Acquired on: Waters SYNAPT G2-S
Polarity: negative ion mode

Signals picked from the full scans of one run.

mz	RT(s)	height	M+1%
834.530	499	3.8e3	47
701.516	499	2.0e3	47
902.519	499	8.4e2	-
778.563	502	2.9e4	44
718.541	502	1.3e4	37
814.563	502	1.2e3	-
1173.767	511	4.3e3	74
698.515	511	3.3e3	-
863.568	511	1.7e3	53
804.579	518	1.2e6	37
744.558	518	3.4e5	42
872.567	518	1.0e4	49
281.248	518	9.9e3	18
713.476	518	7.1e3	-
480.311	518	6.8e3	24
794.551	518	6.2e3	40
939.646	518	4.7e3	52
715.475	518	2.4e3	36
723.505	518	2.3e3	-
949.674	518	2.0e3	51
728.527	518	2.0e3	-
745.506	518	1.9e3	-
888.541	518	1.9e3	48
821.570	518	1.6e3	36
89.024	518	1.2e3	-
950.676	518	1.2e3	34
856.542	518	9.5e2	-
940.555	518	8.8e2	-
942.645	518	8.7e2	-
544.313	518	8.5e2	-
488.313	518	8.1e2	-
194.048	518	7.4e2	-
582.513	521	4.2e3	39
724.527	525	7.2e2	-
740.526	528	4.0e3	-
913.584	528	3.5e3	52
327.234	528	1.6e3	-
790.542	531	4.2e5	39
854.596	531	2.8e4	50
858.530	531	1.1e4	45
794.573	531	1.0e4	42
926.518	531	3.2e3	42
1064.654	531	1.8e3	-
563.343	531	1.6e3	-
875.513	531	1.5e3	-
874.504	531	1.4e3	-
920.501	531	1.4e3	-
848.502	531	1.2e3	-
994.507	531	8.1e2	-
792.495	531	6.9e2	-
830.595	534	7.5e4	47
770.573	534	2.7e4	42
898.583	534	1.3e3	-
816.557	537	1.1e4	49
880.610	537	6.1e3	60
748.530	537	7.9e2	-
766.542	543	5.2e3	47
788.547	543	1.0e3	58
724.527	550	1.5e3	-
830.595	554	1.1e5	45
770.573	554	4.1e4	43
898.583	554	2.3e3	51
716.526	557	5.2e4	38
856.612	557	5.9e3	56
796.590	557	2.2e3	41
784.514	557	2.0e3	51
327.190	563	8.5e2	-
766.542	569	4.0e5	41
834.531	569	1.2e4	46
902.517	569	2.7e3	56
896.500	569	1.6e3	47
850.505	569	1.6e3	-
303.234	569	1.6e3	-
851.513	569	1.5e3	-
581.528	569	1.2e3	39
962.651	569	1.2e3	40
805.412	569	8.7e2	39
1017.663	569	7.9e2	-
1063.652	572	3.1e3	75
838.485	572	2.5e3	39
824.502	572	1.4e3	-
792.558	575	2.6e4	43
915.600	586	8.7e2	73
764.583	589	8.4e2	-
758.573	592	1.0e3	-
742.543	595	1.5e5	37
856.612	595	4.7e4	44
796.588	595	1.2e4	45
810.529	595	6.5e3	43
818.594	595	2.6e3	53
750.547	595	1.3e3	46
878.518	595	1.2e3	58
924.598	595	9.3e2	67
826.504	595	7.2e2	-
774.548	598	5.4e3	50
768.557	601	5.7e3	47
882.627	601	2.4e3	40
790.599	601	1.0e3	53
736.483	604	1.2e3	51
804.562	607	1.5e3	-
180.878	612	9.8e2	-
118.924	615	9.6e2	-
178.881	621	1.8e3	-
780.557	627	1.2e3	56
341.204	630	8.8e2	-
792.559	633	1.4e3	51
700.532	633	1.4e3	55
768.558	636	5.6e4	41
836.546	636	2.3e3	58
750.548	644	3.9e3	46
856.612	647	2.6e3	50
794.573	647	2.3e3	52
882.626	647	9.5e2	63
640.628	647	8.2e2	-
829.648	650	4.1e3	63
803.633	650	3.4e3	63
769.626	650	1.4e3	51
743.610	650	1.3e3	44
776.561	650	9.0e2	43
780.558	656	1.6e3	43
806.594	659	2.0e3	43
855.663	676	2.7e3	62
726.546	676	1.3e3	-
795.641	676	1.0e3	-
832.612	679	4.0e4	44
772.590	679	1.2e4	42
900.599	679	9.0e2	55
822.582	682	7.0e2	48
859.630	685	1.5e3	-
794.574	691	1.9e3	48
768.558	694	2.8e3	47
818.574	699	1.7e3	58
858.627	705	3.0e3	-
744.558	731	4.2e3	49
770.575	737	1.3e3	48
843.664	743	1.2e3	57
794.575	749	2.1e3	52
817.646	749	7.0e2	-
341.205	757	8.7e2	-
1063.656	766	8.4e2	65
770.574	778	1.0e3	-
802.579	781	1.7e3	49
264.161	804	1.5e3	-
356.163	804	1.1e3	-
367.232	807	8.0e2	-
611.314	807	7.4e2	-
501.315	815	1.4e4	29
941.646	815	1.9e3	67
791.493	815	1.9e3	36
1063.653	815	1.9e3	66
321.212	815	1.7e3	20
491.342	815	1.1e3	-
966.665	815	8.8e2	-
487.304	815	8.5e2	-
477.327	815	7.8e2	-
463.310	815	7.2e2	-
831.664	818	4.0e4	-
235.101	818	3.4e3	-
658.402	818	2.5e3	42
221.085	818	1.9e3	-
821.634	818	1.8e3	67
515.332	818	1.8e3	30
684.431	818	1.7e3	-
299.260	818	1.6e3	21
337.206	818	1.5e3	-
612.396	818	1.2e3	-
505.338	818	1.0e3	-
377.274	818	9.4e2	-
369.302	818	9.3e2	-
421.228	818	8.9e2	-
616.354	818	8.3e2	57
614.396	818	7.5e2	-
570.345	818	7.4e2	-
379.270	821	2.9e3	25
726.390	821	1.0e3	50
637.421	821	9.1e2	48
457.319	821	8.2e2	-
505.357	821	8.0e2	-
519.374	821	7.8e2	-
844.654	824	7.0e3	54
283.264	824	6.2e3	19
383.191	824	4.9e3	36
281.249	824	3.1e3	23
355.159	824	3.1e3	-
255.233	824	2.8e3	21
242.944	824	1.5e3	-
381.175	824	1.3e3	-
279.163	824	1.1e3	-
253.218	824	9.8e2	-
533.388	824	9.3e2	-
397.334	824	9.2e2	-
279.233	824	9.2e2	-
425.365	824	9.1e2	-
613.398	824	8.9e2	-
367.359	824	8.4e2	-
491.360	827	3.0e3	36
772.490	827	2.6e3	61
709.565	827	2.3e3	49
730.442	827	2.0e3	61
641.379	827	1.5e3	49
473.285	827	1.4e3	42
383.354	827	1.2e3	-
627.457	827	1.1e3	53
686.433	827	1.1e3	51
726.483	827	1.0e3	65
685.430	827	8.8e2	-
411.386	827	7.8e2	-
683.426	830	2.0e3	-
726.628	830	1.9e3	48
724.584	830	1.2e3	31
716.600	830	7.8e2	-
840.571	833	1.3e3	-
798.599	833	7.8e2	-
794.620	833	7.6e2	78
267.146	833	7.6e2	-
773.595	833	7.5e2	-
479.375	836	9.5e2	-
737.597	839	2.3e3	54
640.452	839	7.4e2	-
407.189	844	1.4e3	-
667.519	844	1.4e3	-
774.490	844	9.4e2	-
637.592	847	7.9e3	52
627.563	847	2.2e3	37
653.502	847	8.7e2	-
723.581	850	2.1e3	-
639.450	850	1.8e3	-
692.543	850	1.2e3	-
693.538	850	1.0e3	50
395.391	850	8.5e2	-
467.412	850	7.7e2	-
682.604	853	2.8e3	-
740.644	853	1.5e3	50
672.573	853	1.5e3	-
696.553	853	1.3e3	-
730.615	853	7.9e2	70
714.626	856	1.2e3	61
841.573	856	7.6e2	65
859.694	859	2.3e4	47
640.627	859	2.1e3	41
1001.746	859	1.3e3	-
1063.658	859	1.0e3	-
481.428	859	9.3e2	-
453.397	859	7.3e2	-
695.549	862	2.8e3	-
681.534	862	1.9e3	45
581.529	865	1.9e3	42
381.375	865	7.0e2	-
692.623	868	6.3e4	-
683.598	868	7.9e3	-
694.631	868	6.8e3	-
754.660	868	3.4e3	53
744.633	868	1.5e3	65
760.619	868	1.5e3	-
599.531	868	9.8e2	53
686.592	868	8.3e2	-
609.560	873	4.3e3	47
728.641	873	2.9e3	46
572.434	873	2.2e3	41
765.626	873	1.9e3	52
718.613	873	1.8e3	-
705.549	873	9.7e2	63
696.617	873	9.6e2	-
789.615	873	9.2e2	50
691.541	879	2.6e3	-
694.638	879	2.4e3	-
724.585	879	8.0e2	-
668.622	882	2.3e3	-
751.613	882	1.2e3	58
788.978	882	1.1e3	-
477.468	882	1.1e3	-
1029.773	882	8.3e2	-
680.623	885	8.2e3	47
712.648	885	3.2e3	40
670.596	885	2.4e3	-
768.676	885	1.8e3	-
702.615	885	1.0e3	43
698.632	885	1.0e3	-
758.647	885	8.2e2	-
759.651	885	7.7e2	-
753.552	885	7.6e2	-
731.529	888	1.5e4	47
710.634	888	3.5e3	52
742.658	888	2.0e3	48
700.607	888	1.5e3	62
732.630	888	1.2e3	42
664.628	888	1.1e3	-
682.637	897	1.6e3	-
694.639	902	1.6e4	-
684.611	902	5.1e3	49
782.691	902	2.3e3	-
724.649	902	2.0e3	62
726.664	902	1.7e3	-
777.605	902	1.6e3	60
772.664	902	1.2e3	-
716.632	902	7.5e2	-
756.674	905	3.5e3	60
696.654	911	3.5e3	35
779.642	911	1.0e3	63
791.614	911	6.8e2	-
740.680	914	3.4e3	-
708.654	914	1.9e3	48
730.647	914	1.4e3	59
393.173	914	1.4e3	-
796.706	914	8.4e2	59
717.575	914	7.9e2	-
738.665	917	2.9e3	62
770.690	917	2.2e3	51
760.662	917	9.7e2	58
180.990	920	7.1e2	-
793.658	923	1.1e3	62
763.581	926	4.6e3	58
710.669	926	1.8e3	53
741.683	926	1.5e3	-
788.978	926	9.8e2	-
867.596	926	8.2e2	80
351.220	926	6.8e2	-
722.671	931	2.1e3	44
761.619	931	8.9e2	-
325.167	931	7.7e2	-
744.664	931	7.7e2	-
784.706	934	3.1e3	51
752.680	934	1.1e3	-
852.696	934	9.2e2	55
836.738	934	8.1e2	-
724.685	937	3.3e3	53
807.674	937	1.4e3	64
774.678	937	1.3e3	51
714.656	937	1.1e3	-
912.611	937	7.8e2	79
711.480	937	7.2e2	-
837.484	940	7.2e3	60
768.712	940	4.2e3	53
754.694	940	2.2e3	-
865.594	940	2.0e3	-
223.029	940	2.0e3	-
724.490	940	1.9e3	100
794.729	940	1.7e3	-
1063.654	940	1.6e3	68
808.629	940	1.3e3	-
758.682	940	1.3e3	51
701.648	940	1.3e3	47
727.664	940	1.2e3	-
797.597	940	1.1e3	-
791.614	940	7.9e2	73
239.064	940	7.8e2	-
792.495	940	7.1e2	-
766.697	943	2.2e3	51
798.721	943	2.0e3	48
759.622	943	1.7e3	-
954.659	943	1.6e3	82
736.686	943	1.5e3	43
753.681	943	1.5e3	-
836.709	943	8.1e2	-
823.548	943	7.1e2	74
821.691	946	1.4e3	68
873.616	946	9.5e2	72
738.700	949	1.8e3	49
866.598	949	1.5e3	-
728.664	949	9.3e2	-
808.743	949	7.8e2	-
820.744	949	7.1e2	-
782.727	952	2.3e3	-
715.663	952	1.4e3	-
802.709	952	1.1e3	-
780.711	952	9.8e2	-
1064.659	952	8.9e2	-
834.663	952	8.6e2	-
772.699	952	7.7e2	-
805.628	955	1.1e4	56
750.702	955	2.1e3	56
812.737	955	1.7e3	64
835.707	955	9.1e2	-
867.637	955	7.4e2	-
795.599	959	1.6e3	64
822.759	959	1.1e3	-
729.681	963	6.7e3	62
796.745	963	3.6e3	58
752.718	963	2.8e3	-
755.696	963	2.8e3	58
786.712	963	1.1e3	-
344.137	963	1.1e3	-
867.598	963	9.4e2	-
781.712	966	1.3e3	-
764.718	966	1.1e3	-
1027.845	966	9.0e2	56
611.315	966	8.8e2	57
833.661	969	1.5e3	-
154.973	972	2.6e3	-
766.732	972	1.3e3	-
717.679	972	1.2e3	-
743.696	975	2.1e3	50
778.734	975	2.0e3	-
810.759	975	1.4e3	-
220.147	975	1.3e3	-
307.158	975	1.1e3	-
263.166	975	9.4e2	-
239.060	975	9.0e2	-
311.187	975	8.7e2	-
311.224	975	7.3e2	-
